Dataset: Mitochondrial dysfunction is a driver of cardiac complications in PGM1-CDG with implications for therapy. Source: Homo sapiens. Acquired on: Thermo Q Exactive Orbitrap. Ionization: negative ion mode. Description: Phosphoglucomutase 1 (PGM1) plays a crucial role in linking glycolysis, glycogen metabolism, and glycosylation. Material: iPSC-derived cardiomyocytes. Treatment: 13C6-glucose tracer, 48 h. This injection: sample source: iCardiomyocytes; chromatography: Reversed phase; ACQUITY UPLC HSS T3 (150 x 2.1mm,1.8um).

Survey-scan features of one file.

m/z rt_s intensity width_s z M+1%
274.152 516 1.4e6 33 1 12
166.835 516 2.2e6 29 - -
216.093 516 1.8e6 35 1 11
136.892 517 1.1e7 12 - -
70.946 517 7.7e6 2 - -
72.943 518 7.7e6 13 - -
96.970 519 1.2e7 6 - -
164.840 519 5.0e6 5 - -
218.090 519 1.2e6 33 - -
188.883 519 5.7e5 35 - -
136.892 520 1.4e7 4 - -
195.811 521 5.2e6 13 - -
146.028 521 1.6e6 13 1 5
195.811 524 6.3e6 3 - -
164.840 524 4.8e6 8 - -
167.835 524 3.2e6 33 - -
197.808 525 8.6e6 13 - -
245.043 525 3.7e6 5 1 5
119.035 526 7.4e6 12 - -
98.967 526 6.9e5 43 - -
214.114 526 6.5e5 31 - -
70.946 527 1.2e7 15 - -
72.943 527 1.1e7 16 - -
195.811 527 7.6e6 3 - -
180.860 527 5.8e5 30 - -
132.947 529 1.1e7 6 - -
78.959 529 5.8e6 5 - -
308.098 529 2.0e6 5 1 11
135.895 530 8.9e6 13 - -
259.022 530 4.5e6 37 - -
162.041 530 6.2e5 5 - -
132.900 530 4.1e6 15 - -
225.841 530 2.1e6 12 - -
189.864 530 1.5e6 11 - -
227.838 530 1.4e6 11 - -
356.999 530 1.4e6 16 1 9
191.861 530 5.1e5 10 - -
399.948 532 1.6e6 19 1 22
188.866 532 1.1e6 21 - -
197.895 532 8.7e5 6 1 13
